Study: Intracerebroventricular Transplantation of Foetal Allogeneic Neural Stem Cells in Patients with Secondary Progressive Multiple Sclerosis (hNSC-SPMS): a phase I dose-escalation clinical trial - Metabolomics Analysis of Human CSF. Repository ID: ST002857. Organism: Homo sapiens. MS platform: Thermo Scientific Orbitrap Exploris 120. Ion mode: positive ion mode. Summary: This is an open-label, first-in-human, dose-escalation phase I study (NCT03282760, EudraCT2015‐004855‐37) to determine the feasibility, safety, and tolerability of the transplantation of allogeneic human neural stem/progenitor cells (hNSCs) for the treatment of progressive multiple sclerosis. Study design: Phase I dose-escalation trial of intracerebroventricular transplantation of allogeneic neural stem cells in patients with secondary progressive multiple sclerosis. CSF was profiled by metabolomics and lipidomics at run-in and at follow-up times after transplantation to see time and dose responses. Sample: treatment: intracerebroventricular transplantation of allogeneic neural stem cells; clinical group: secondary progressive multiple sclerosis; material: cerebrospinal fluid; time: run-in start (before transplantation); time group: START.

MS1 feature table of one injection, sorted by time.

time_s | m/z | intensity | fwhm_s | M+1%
168 | 83.0605 | 5.8e5 | 2 | -
168 | 828.5519 | 5.3e5 | 2 | 40
168 | 415.0369 | 4.9e5 | 2 | 31
168 | 135.0029 | 4.5e5 | 1 | -
168 | 391.0912 | 3.9e5 | 1 | -
168 | 802.5364 | 3.9e5 | 2 | 48
168 | 473.1151 | 3.4e5 | 2 | -
168 | 362.9263 | 2.9e5 | 2 | -
168 | 790.5731 | 2.8e5 | 2 | 37
168 | 856.5832 | 2.7e5 | 2 | 42
168 | 778.5363 | 2.6e5 | 2 | 49
168 | 467.1247 | 2.6e5 | 2 | -
168 | 766.5745 | 2.5e5 | 4 | 59
168 | 733.5580 | 2.2e5 | 16 | 44
168 | 447.1001 | 2.1e5 | 2 | -
168 | 764.5576 | 2.0e5 | 2 | 46
168 | 744.5549 | 1.8e5 | 5 | 41
168 | 788.5570 | 1.7e5 | 2 | 47
168 | 792.5897 | 1.7e5 | 4 | 72
168 | 430.9139 | 1.7e5 | 14 | -
168 | 73.0466 | 1.4e5 | 2 | -
168 | 270.9777 | 1.4e5 | 1 | -
168 | 916.5268 | 1.4e5 | 1 | 58
168 | 814.5728 | 1.3e5 | 2 | 57
168 | 751.5729 | 1.2e5 | 2 | 47
168 | 431.0682 | 1.2e5 | 2 | -
168 | 789.6205 | 1.1e5 | 4 | -
168 | 87.0918 | 1.0e5 | 2 | -
168 | 822.5238 | 8.1e4 | 2 | -
168 | 807.6359 | 8.0e4 | 2 | -
168 | 898.5556 | 7.5e4 | 10 | -
168 | 216.9227 | 6.9e4 | 6 | -
168 | 82.0526 | 6.8e4 | 2 | -
168 | 125.0710 | 6.8e4 | 2 | -
168 | 942.5417 | 6.5e4 | 2 | -
168 | 854.5681 | 6.4e4 | 3 | 68
168 | 835.6672 | 6.2e4 | 3 | -
168 | 796.5263 | 6.1e4 | 3 | -
168 | 141.9587 | 5.2e4 | 3 | -
168 | 341.0180 | 5.1e4 | 2 | -
168 | 141.1023 | 5.1e4 | 2 | -
168 | 373.0807 | 5.1e4 | 5 | -
168 | 147.0644 | 4.8e4 | 1 | -
168 | 359.0284 | 1.6e5 | 3 | -
168 | 382.0448 | 1.1e5 | 3 | -
168 | 753.5885 | 8.4e4 | 4 | -
168 | 361.2222 | 7.2e4 | 2 | -
168 | 299.2582 | 6.0e4 | 3 | -
168 | 321.3152 | 1.5e5 | 3 | 29
168 | 675.6770 | 1.3e5 | 2 | 53
168 | 896.5425 | 5.2e4 | 5 | -
169 | 482.4054 | 6.7e5 | 3 | 20
169 | 526.4317 | 3.6e5 | 3 | 35
169 | 781.0534 | 2.2e5 | 4 | -
169 | 153.1386 | 6.4e4 | 2 | -
169 | 757.6221 | 4.7e4 | 2 | -
169 | 721.1852 | 2.8e5 | 2 | -
169 | 505.0871 | 1.8e5 | 2 | 40
169 | 225.0428 | 1.3e5 | 1 | -
169 | 723.1834 | 1.2e5 | 2 | -
169 | 873.1798 | 9.8e4 | 2 | -
169 | 719.2278 | 9.1e4 | 3 | -
169 | 874.1797 | 8.8e4 | 2 | -
169 | 124.9678 | 5.4e4 | 2 | -
169 | 880.2816 | 5.9e4 | 2 | -
170 | 140.0683 | 2.9e5 | 3 | -
170 | 234.1320 | 1.3e5 | 1 | -
170 | 353.2664 | 1.1e5 | 1 | -
170 | 727.1230 | 7.9e4 | 2 | -
170 | 785.1466 | 2.4e5 | 2 | 57
170 | 722.1862 | 1.7e5 | 3 | -
170 | 239.2370 | 1.3e5 | 2 | -
170 | 776.2328 | 1.1e5 | 2 | -
170 | 420.3322 | 9.6e4 | 1 | -
170 | 816.0539 | 5.2e4 | 2 | -
170 | 767.0688 | 5.1e4 | 3 | -
170 | 716.2297 | 4.6e5 | 3 | 60
170 | 425.2875 | 3.5e5 | 1 | 23
170 | 782.0616 | 3.1e5 | 3 | 63
170 | 773.0742 | 2.7e5 | 2 | 72
170 | 635.1301 | 1.3e5 | 2 | 54
170 | 827.5523 | 5.6e4 | 2 | -
170 | 651.1250 | 5.0e4 | 1 | -
170 | 343.2859 | 3.6e5 | 1 | 38
170 | 807.0691 | 3.6e5 | 6 | -
170 | 795.0692 | 3.0e5 | 3 | -
170 | 350.3265 | 2.7e5 | 1 | -
170 | 792.5519 | 2.5e5 | 3 | 118
170 | 769.5603 | 1.8e5 | 2 | -
170 | 781.1898 | 1.4e5 | 2 | 49
170 | 780.1915 | 1.2e5 | 1 | -
170 | 768.1184 | 1.2e5 | 1 | 54
170 | 810.0917 | 6.2e4 | 2 | -
170 | 333.3000 | 6.0e4 | 1 | -
170 | 785.0840 | 5.4e4 | 2 | -
171 | 438.3791 | 6.0e5 | 2 | 30
171 | 819.0694 | 1.7e5 | 1 | 76
171 | 821.0853 | 1.1e5 | 2 | -
171 | 809.6527 | 4.6e4 | 3 | -
171 | 394.3528 | 6.6e5 | 3 | 22
171 | 836.6133 | 9.3e4 | 2 | -
172 | 524.1330 | 4.6e5 | 1 | -
172 | 225.0428 | 3.9e5 | 2 | -
172 | 168.0549 | 3.6e5 | 1 | -
172 | 241.0742 | 3.6e5 | 2 | -
172 | 283.0486 | 3.1e5 | 2 | -
172 | 523.6006 | 3.0e5 | 4 | -
172 | 282.0512 | 2.6e5 | 2 | -
172 | 150.0443 | 2.6e5 | 1 | -
172 | 322.0779 | 7.8e5 | 2 | -
172 | 308.0257 | 7.2e5 | 2 | -
172 | 73.0465 | 6.7e5 | 2 | -
172 | 281.0460 | 4.9e5 | 1 | -
172 | 768.5908 | 3.3e5 | 10 | -
172 | 264.0902 | 3.1e5 | 2 | -
172 | 266.9996 | 2.9e5 | 2 | -
172 | 191.0708 | 2.7e5 | 1 | -
172 | 147.0662 | 2.6e5 | 2 | -
172 | 298.0817 | 7.6e5 | 2 | -
172 | 249.0584 | 5.2e5 | 2 | -
172 | 543.1017 | 4.1e5 | 2 | -
172 | 147.0642 | 3.6e5 | 1 | -
172 | 568.1917 | 3.5e5 | 2 | -
172 | 169.0522 | 3.5e5 | 2 | -
172 | 300.0611 | 3.2e5 | 2 | -
172 | 207.0325 | 2.7e5 | 2 | -
172 | 341.0543 | 2.5e5 | 3 | -
172 | 301.0585 | 2.3e5 | 2 | -
172 | 316.0924 | 2.1e5 | 2 | -
172 | 309.0251 | 2.0e5 | 2 | -
172 | 139.1612 | 1.6e5 | 1 | -
172 | 114.0735 | 1.3e5 | 3 | -
173 | 704.5789 | 6.9e5 | 34 | -
173 | 429.0885 | 2.6e5 | 2 | -
173 | 806.0612 | 2.5e5 | 4 | -
173 | 545.0796 | 7.0e5 | 2 | -
173 | 540.1250 | 6.2e5 | 1 | 34
173 | 546.0801 | 4.7e5 | 1 | -
173 | 793.0533 | 3.9e5 | 2 | -
173 | 547.0774 | 3.2e5 | 1 | -
173 | 523.0970 | 2.2e5 | 1 | -
173 | 795.5738 | 4.4e5 | 1 | -
173 | 80.0495 | 4.4e5 | 1 | -
173 | 794.0611 | 4.3e5 | 2 | -
173 | 147.9774 | 3.2e5 | 1 | -
173 | 118.0864 | 3.0e5 | 20 | -
173 | 343.2858 | 2.6e5 | 1 | -
173 | 703.2142 | 2.2e5 | 1 | -
173 | 113.0711 | 1.5e5 | 1 | -
173 | 709.1678 | 1.6e5 | 1 | -
173 | 802.5362 | 1.4e5 | 2 | -
173 | 912.1975 | 1.4e5 | 4 | 70
173 | 771.0688 | 1.3e5 | 1 | -
174 | 776.2326 | 5.2e5 | 2 | 71
174 | 781.1880 | 4.5e5 | 1 | 70
174 | 487.1090 | 3.6e5 | 11 | -
174 | 411.0938 | 2.5e5 | 8 | -
174 | 816.5884 | 2.4e5 | 5 | -
174 | 917.1527 | 2.0e5 | 1 | 69
174 | 768.5522 | 1.5e5 | 2 | -
174 | 767.5762 | 1.5e5 | 7 | -
174 | 711.1283 | 1.3e5 | 1 | -
174 | 728.1230 | 1.2e5 | 1 | -
174 | 813.6844 | 1.0e5 | 1 | -
174 | 712.1284 | 1.0e5 | 1 | 54
174 | 482.1542 | 8.4e4 | 1 | -
174 | 67.0416 | 7.9e4 | 2 | -
174 | 845.1132 | 4.4e5 | 2 | 68
174 | 755.5397 | 2.0e5 | 5 | -
174 | 856.5838 | 1.3e5 | 5 | -
174 | 916.5268 | 1.3e5 | 3 | -
174 | 873.5432 | 1.3e5 | 25 | -
174 | 271.2268 | 1.2e5 | 3 | -
174 | 448.1173 | 6.1e4 | 4 | -
174 | 895.5395 | 5.7e4 | 1 | -
174 | 234.1319 | 2.4e5 | 2 | -
174 | 188.0004 | 7.5e4 | 2 | -
174 | 815.5513 | 5.2e4 | 2 | -
174 | 683.5437 | 1.8e5 | 1 | 46
174 | 421.2538 | 1.2e5 | 2 | -
174 | 348.3110 | 7.8e4 | 2 | -
174 | 378.7573 | 5.8e4 | 1 | -
175 | 113.0711 | 4.0e5 | 1 | -
175 | 124.0871 | 3.3e5 | 2 | -
175 | 239.2370 | 2.7e5 | 2 | -
175 | 83.0605 | 2.1e5 | 2 | -
175 | 358.2439 | 1.8e5 | 2 | 54
175 | 171.9430 | 8.2e4 | 4 | -
175 | 861.5460 | 5.1e4 | 2 | -
175 | 140.0683 | 3.5e5 | 1 | -
175 | 727.1230 | 1.9e5 | 2 | -
175 | 729.1206 | 8.1e4 | 1 | -
175 | 234.6336 | 5.6e4 | 2 | -
175 | 651.1251 | 4.6e4 | 1 | -
176 | 669.1564 | 3.9e5 | 2 | 54
176 | 426.2181 | 2.9e5 | 24 | -
176 | 404.2361 | 2.0e5 | 24 | -
176 | 447.0996 | 1.9e5 | 2 | 40
176 | 356.0692 | 1.7e5 | 1 | -
176 | 785.1466 | 1.5e5 | 1 | 77
